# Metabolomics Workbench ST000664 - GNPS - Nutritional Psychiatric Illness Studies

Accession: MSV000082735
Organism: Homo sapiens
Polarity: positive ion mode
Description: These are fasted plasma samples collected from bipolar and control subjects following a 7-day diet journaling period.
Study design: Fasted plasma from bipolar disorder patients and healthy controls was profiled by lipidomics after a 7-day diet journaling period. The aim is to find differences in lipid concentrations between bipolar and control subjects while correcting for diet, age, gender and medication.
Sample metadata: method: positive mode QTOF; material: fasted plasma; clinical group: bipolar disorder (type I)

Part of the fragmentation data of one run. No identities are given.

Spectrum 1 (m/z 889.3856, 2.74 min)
dominant:
253.089
major:
195.036, 695.354, 889.381
minor:
59.063

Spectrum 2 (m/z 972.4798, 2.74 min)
dominant:
637.302
major:
654.329
minor:
972.477, 581.240

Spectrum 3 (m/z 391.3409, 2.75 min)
dominant:
391.338, 149.024, 195.123
minor:
89.061, 279.158, 313.263, 197.035, 196.039, 332.292, 331.276

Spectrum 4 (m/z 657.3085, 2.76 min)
dominant:
640.313
major:
584.251
minor:
583.250, 637.303, 638.308, 639.312, 528.188
trace:
581.245, 582.244, 527.186

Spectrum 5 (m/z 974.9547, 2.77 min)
dominant:
637.303, 659.286, 974.957
minor:
654.329, 581.242, 638.306, 639.313, 640.311
trace:
966.445, 656.337

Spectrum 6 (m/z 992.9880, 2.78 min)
dominant:
637.306, 695.357
minor:
654.328, 581.239, 661.290, 662.296, 660.281
trace:
525.175, 659.303, 660.306

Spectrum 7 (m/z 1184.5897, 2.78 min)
dominant:
531.270
major:
1184.598
minor:
637.303, 854.319, 548.302
trace:
853.312, 397.200, 119.088

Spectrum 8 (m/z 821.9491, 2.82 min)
dominant:
659.286, 637.301
major:
656.808
minor:
654.329, 581.244
trace:
638.304

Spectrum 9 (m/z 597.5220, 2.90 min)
dominant:
579.497, 281.247, 562.488, 317.269, 561.483, 299.257
major:
263.236
minor:
544.475, 245.227, 580.498

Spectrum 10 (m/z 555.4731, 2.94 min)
dominant:
555.475
major:
59.063, 372.102
minor:
451.234, 356.075, 497.280, 371.106, 282.048
trace:
297.080, 268.006

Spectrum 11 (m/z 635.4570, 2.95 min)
dominant:
635.456
minor:
355.214
trace:
373.221, 59.063, 337.198, 391.234, 553.259, 383.311

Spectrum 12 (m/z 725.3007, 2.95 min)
dominant:
195.035
major:
725.292
minor:
116.969, 621.028, 134.982, 395.268
trace:
621.058, 427.000

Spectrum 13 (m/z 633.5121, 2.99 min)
dominant:
633.513
minor:
195.032, 439.201, 59.061, 616.294, 299.143
trace:
353.204, 489.268, 299.150, 513.247

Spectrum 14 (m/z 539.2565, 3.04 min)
dominant:
539.255
major:
159.080, 184.075
minor:
483.190, 107.048, 253.123, 131.086, 185.074, 175.014, 477.258

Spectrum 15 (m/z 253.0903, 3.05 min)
dominant:
195.036, 116.968
major:
59.063
minor:
253.090, 134.980

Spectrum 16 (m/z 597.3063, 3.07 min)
dominant:
597.309
major:
562.486, 579.497, 281.246
minor:
59.063, 317.271, 561.486, 299.256, 544.481, 263.237

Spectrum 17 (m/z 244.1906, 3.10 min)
dominant:
244.189, 227.167, 226.183
major:
163.149, 81.071, 107.086, 209.155, 131.087, 79.055, 173.134

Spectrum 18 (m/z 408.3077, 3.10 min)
dominant:
250.178, 408.307, 221.175
major:
266.172, 362.302, 406.292
minor:
81.020, 206.152, 178.120, 220.168

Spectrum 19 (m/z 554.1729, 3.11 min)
dominant:
371.101, 355.070
major:
223.063, 281.053
minor:
554.172, 267.001, 297.082, 207.032, 341.015
trace:
537.157

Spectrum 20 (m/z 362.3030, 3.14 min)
dominant:
362.300, 327.287
major:
345.299, 253.254
minor:
327.247, 81.068, 280.169, 83.086
trace:
71.088, 235.246

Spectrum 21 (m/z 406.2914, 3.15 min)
dominant:
406.291
major:
266.170
minor:
283.263, 297.280, 313.277, 248.159, 281.052, 223.065, 371.306, 346.022

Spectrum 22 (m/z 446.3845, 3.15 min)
dominant:
446.387
major:
59.063
minor:
60.066, 281.248
trace:
411.377, 244.194, 317.269, 195.124

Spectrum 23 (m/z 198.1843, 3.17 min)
dominant:
163.153, 198.184
major:
98.977, 83.092
minor:
181.156, 181.166, 55.061, 83.084, 69.078
trace:
181.091

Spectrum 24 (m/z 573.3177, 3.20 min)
dominant:
573.315, 217.017
major:
161.134, 195.033
minor:
520.480, 379.280, 305.159, 133.103, 555.442, 538.483

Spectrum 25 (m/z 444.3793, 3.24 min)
dominant:
444.379, 59.063
major:
324.228
minor:
310.212, 323.226, 384.248, 342.236
trace:
309.210, 328.221, 100.112

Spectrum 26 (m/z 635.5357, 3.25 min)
dominant:
635.530
major:
355.215
minor:
329.242, 59.063, 517.251, 373.230, 195.036
trace:
441.334, 177.086, 293.001

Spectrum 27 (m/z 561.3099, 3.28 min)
dominant:
217.018
major:
561.310
minor:
367.281

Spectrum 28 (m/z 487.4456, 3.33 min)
dominant:
59.064, 329.242, 445.321, 307.245, 427.325, 427.302, 367.270, 250.982
major:
427.011, 452.340

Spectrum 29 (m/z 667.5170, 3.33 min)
dominant:
667.517, 607.499, 323.228
major:
309.213
minor:
341.235, 383.245
trace:
327.212, 625.535, 327.233, 589.411

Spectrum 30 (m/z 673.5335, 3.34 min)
dominant:
329.243, 673.529
minor:
367.284
trace:
613.410

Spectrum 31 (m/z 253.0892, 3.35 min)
dominant:
195.036, 116.968
major:
59.063
minor:
253.089, 134.979

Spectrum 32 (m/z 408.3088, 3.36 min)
dominant:
250.178, 221.175, 408.309
major:
266.172, 362.302
minor:
81.020, 206.152, 220.167, 178.119, 248.162

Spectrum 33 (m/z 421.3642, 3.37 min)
dominant:
421.362, 169.024
minor:
113.000
trace:
195.036, 321.144, 256.970, 94.992, 57.034

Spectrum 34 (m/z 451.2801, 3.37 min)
dominant:
416.346
major:
342.308, 434.346
minor:
341.308, 59.063
trace:
415.355, 268.271, 268.284

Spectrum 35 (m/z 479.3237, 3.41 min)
dominant:
479.321
major:
59.062
minor:
314.981
trace:
212.139, 195.033, 461.391

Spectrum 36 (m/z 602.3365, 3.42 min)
dominant:
408.307, 602.335, 217.017, 221.175, 250.177
major:
266.172, 362.305
minor:
482.214, 249.167, 248.165

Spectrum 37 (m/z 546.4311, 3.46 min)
dominant:
511.397, 546.434
major:
487.290
minor:
341.304, 227.128, 437.397, 391.400, 529.419, 245.141, 409.405

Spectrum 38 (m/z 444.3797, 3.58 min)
dominant:
444.382, 59.063
trace:
347.319, 399.256, 427.300, 324.231, 177.048

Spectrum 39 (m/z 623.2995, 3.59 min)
dominant:
623.295
minor:
371.054, 59.062
trace:
429.219, 561.275, 195.037, 605.453, 563.368

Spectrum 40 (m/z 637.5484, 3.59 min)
dominant:
637.548
major:
581.240, 443.347
minor:
59.063, 525.169, 628.952, 195.036, 525.204, 457.303, 221.136

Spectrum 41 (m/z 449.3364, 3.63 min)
dominant:
449.343, 59.063, 414.332, 342.311
major:
432.342, 341.302
minor:
195.035, 388.967, 381.293, 129.058

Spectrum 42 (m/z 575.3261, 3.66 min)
dominant:
217.018
major:
575.324
minor:
381.299
trace:
295.223

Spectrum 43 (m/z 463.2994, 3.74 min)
dominant:
381.297
major:
463.303, 403.277
minor:
104.991, 445.401, 329.244, 342.023, 430.088

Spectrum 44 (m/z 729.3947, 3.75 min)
dominant:
729.393
major:
549.954, 370.301, 370.796, 399.294
minor:
400.300, 550.458, 549.455, 550.473, 237.169

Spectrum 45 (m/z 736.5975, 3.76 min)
dominant:
557.443, 378.289, 360.318, 359.314
major:
342.307, 361.321, 377.345, 341.304, 376.343, 378.347

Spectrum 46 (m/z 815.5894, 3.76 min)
dominant:
457.282, 815.587
major:
755.568, 323.225
minor:
681.533, 397.261, 663.520, 341.236, 415.271

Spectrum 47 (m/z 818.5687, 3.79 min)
dominant:
818.566, 460.258
minor:
323.226
trace:
397.263, 755.569, 341.235, 478.269, 756.573, 681.528

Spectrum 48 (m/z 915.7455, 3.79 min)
dominant:
557.443
major:
378.289, 736.599
trace:
915.756, 855.491

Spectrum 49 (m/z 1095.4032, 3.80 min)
dominant:
557.442, 557.942
major:
737.098, 378.289, 736.594
minor:
378.791, 916.252
trace:
915.750, 558.450

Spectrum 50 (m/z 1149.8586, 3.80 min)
dominant:
791.544
minor:
755.566, 1149.856
trace:
681.534, 663.520

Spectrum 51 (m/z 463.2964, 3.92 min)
dominant:
381.298
major:
463.297
minor:
403.281, 104.993, 329.242

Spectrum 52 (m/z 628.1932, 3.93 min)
dominant:
371.100, 355.070, 628.194
major:
223.064, 445.119
minor:
267.000, 341.018, 281.052, 429.089, 297.083

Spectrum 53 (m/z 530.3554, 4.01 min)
dominant:
195.035
minor:
116.969
trace:
256.273

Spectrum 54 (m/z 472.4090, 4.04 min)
dominant:
472.409, 59.063
major:
409.399
minor:
338.204, 413.265, 412.230, 341.303, 437.393, 454.266, 391.386

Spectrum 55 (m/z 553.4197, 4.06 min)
dominant:
553.420, 195.036
minor:
59.063, 517.461, 535.473, 489.462, 457.284, 255.232, 323.223, 518.450

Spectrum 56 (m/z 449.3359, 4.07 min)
dominant:
59.063, 449.339
minor:
414.334, 342.305
trace:
116.967, 195.035, 254.998

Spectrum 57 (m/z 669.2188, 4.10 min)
dominant:
669.224
major:
59.062
trace:
381.301, 279.090, 195.043

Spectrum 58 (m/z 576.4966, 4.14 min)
dominant:
559.470
major:
279.231
minor:
541.461, 496.425
trace:
523.443, 447.350, 217.014, 137.134

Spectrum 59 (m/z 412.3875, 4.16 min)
dominant:
232.982, 293.006, 59.063, 412.388
major:
217.018, 250.993, 311.026, 352.052, 218.026, 352.039

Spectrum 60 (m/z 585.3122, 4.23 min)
dominant:
195.036
major:
585.310
minor:
116.969, 465.351

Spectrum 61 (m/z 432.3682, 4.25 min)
dominant:
341.305, 415.340
major:
131.069
minor:
415.254, 397.331, 75.047, 196.035, 195.035
trace:
238.086, 59.070

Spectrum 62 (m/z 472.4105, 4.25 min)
dominant:
472.407, 59.063
major:
413.267
minor:
338.249, 412.287, 395.235

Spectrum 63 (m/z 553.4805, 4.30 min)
dominant:
517.466, 553.481
major:
433.265, 489.461, 255.227, 493.274, 273.237
minor:
195.037, 535.467, 517.489

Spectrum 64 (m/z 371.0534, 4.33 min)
dominant:
195.037, 371.054
major:
116.968, 59.062, 268.946, 329.003
minor:
222.987, 129.052, 292.998, 184.868

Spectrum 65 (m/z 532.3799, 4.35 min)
dominant:
532.385
major:
195.036
minor:
174.148, 351.257, 156.140, 370.321, 515.355
trace:
353.308, 335.302, 515.404

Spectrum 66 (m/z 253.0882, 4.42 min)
dominant:
195.036, 116.968
major:
59.063
minor:
253.090
trace:
134.979, 152.989

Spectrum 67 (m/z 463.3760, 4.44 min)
dominant:
463.375
major:
445.371
minor:
381.281, 59.062, 430.084, 403.272, 361.944, 446.118, 385.337, 445.391

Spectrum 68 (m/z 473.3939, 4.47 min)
dominant:
473.391, 59.063
major:
195.037
minor:
279.091, 237.083
trace:
413.259, 116.973, 455.414

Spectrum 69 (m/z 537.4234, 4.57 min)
dominant:
537.420
minor:
59.062, 520.149, 282.049, 502.364, 281.051, 195.045, 195.029, 238.996, 520.358

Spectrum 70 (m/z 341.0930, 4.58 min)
dominant:
165.073, 324.320, 91.054, 97.101, 167.085
major:
83.086, 265.063, 152.062

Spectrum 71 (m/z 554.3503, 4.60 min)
dominant:
217.018
minor:
554.346
trace:
371.109

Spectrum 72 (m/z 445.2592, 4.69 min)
dominant:
427.253
minor:
247.065, 179.000, 445.253, 194.997, 167.071, 164.985, 195.038
trace:
428.363, 428.385

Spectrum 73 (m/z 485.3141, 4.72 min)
dominant:
485.316, 351.257
major:
369.264
minor:
425.299, 425.280, 453.326
trace:
468.392, 195.041, 112.991

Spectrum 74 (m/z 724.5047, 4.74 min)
dominant:
724.511, 338.340
major:
683.241
trace:
321.309, 505.341, 303.304, 369.342, 337.285, 184.075

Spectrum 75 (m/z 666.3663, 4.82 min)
dominant:
666.367, 621.309
minor:
509.184, 565.246
trace:
453.121

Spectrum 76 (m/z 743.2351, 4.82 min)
dominant:
743.246
minor:
59.064, 122.083, 643.289, 123.092
trace:
699.276, 661.262, 104.073, 433.152, 699.256

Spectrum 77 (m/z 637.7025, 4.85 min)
dominant:
621.309
major:
509.185, 565.247
minor:
453.122, 335.177, 279.114, 223.052
trace:
271.205

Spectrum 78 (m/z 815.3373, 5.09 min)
dominant:
815.336, 195.036
minor:
116.967
trace:
184.071

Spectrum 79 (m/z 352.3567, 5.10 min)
dominant:
352.358, 232.982
major:
311.013, 293.003, 250.992
minor:
148.891, 121.106, 310.344, 292.032, 177.166

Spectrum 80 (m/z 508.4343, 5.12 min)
dominant:
508.436
minor:
195.037, 491.274, 314.335, 491.297, 428.349, 177.094, 445.352
trace:
59.064, 97.119

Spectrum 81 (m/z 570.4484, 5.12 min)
dominant:
570.455
major:
371.229
minor:
535.467, 507.476, 89.060, 535.446, 177.112, 517.446, 297.245, 279.230

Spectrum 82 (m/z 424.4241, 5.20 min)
dominant:
59.063, 424.428
minor:
239.149, 407.391, 279.167
trace:
407.328, 89.061

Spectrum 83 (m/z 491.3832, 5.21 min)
dominant:
491.381, 59.062
major:
456.356
minor:
459.401
trace:
379.167, 200.116, 329.258, 118.037, 117.036

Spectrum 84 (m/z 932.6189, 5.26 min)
dominant:
259.169, 932.620, 915.599
major:
859.528, 897.580
minor:
841.526, 803.467
trace:
637.405, 639.434, 785.447

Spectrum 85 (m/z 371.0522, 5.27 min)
dominant:
195.036, 371.054
major:
116.969, 329.007
minor:
59.064, 353.049, 293.000
trace:
268.957, 310.999, 268.264

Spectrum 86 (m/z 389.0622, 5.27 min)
dominant:
195.036
major:
116.968
minor:
371.054, 389.063
trace:
134.978

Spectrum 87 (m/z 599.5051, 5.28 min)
dominant:
599.501
major:
313.270
minor:
59.062, 522.133
trace:
133.102, 89.059

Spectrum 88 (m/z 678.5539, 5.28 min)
dominant:
678.551
major:
184.073
minor:
186.077, 185.077
trace:
660.519, 187.083, 125.000

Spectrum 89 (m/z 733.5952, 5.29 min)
dominant:
675.541
major:
184.073

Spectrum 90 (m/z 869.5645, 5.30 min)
dominant:
675.543
minor:
869.569, 184.073

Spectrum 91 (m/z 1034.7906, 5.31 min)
dominant:
697.519
major:
638.445, 1034.779
minor:
698.528, 638.497
trace:
675.562

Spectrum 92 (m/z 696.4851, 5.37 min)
dominant:
581.542
major:
527.391, 679.426, 59.062, 545.389, 411.317
minor:
229.193, 119.084
trace:
184.076

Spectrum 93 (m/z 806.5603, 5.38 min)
dominant:
806.557
minor:
184.073, 724.541, 661.469, 748.541
trace:
665.455, 537.340, 550.356, 623.495, 541.483

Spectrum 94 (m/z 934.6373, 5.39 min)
dominant:
934.637
major:
749.422
minor:
693.360, 527.296, 637.298, 731.412, 471.236, 581.237, 675.351, 805.490

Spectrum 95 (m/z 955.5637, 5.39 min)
dominant:
955.571
minor:
723.546
trace:
724.546, 664.463, 527.309, 691.486, 720.529, 723.512, 665.484, 637.328

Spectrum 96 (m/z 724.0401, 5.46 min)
dominant:
664.466, 540.474
major:
665.472, 541.476
minor:
724.038
trace:
500.471

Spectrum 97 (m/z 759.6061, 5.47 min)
dominant:
701.558
major:
184.073

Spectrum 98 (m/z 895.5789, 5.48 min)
dominant:
701.556
minor:
184.073, 895.587

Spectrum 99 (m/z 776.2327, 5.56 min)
dominant:
776.230
major:
355.071, 371.102, 445.118, 429.090
minor:
503.106, 341.016, 281.051, 741.190, 184.074

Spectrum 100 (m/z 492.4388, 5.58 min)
dominant:
492.435, 429.375
major:
475.299, 307.104, 419.230
trace:
165.088, 369.007, 363.166, 191.109, 177.096
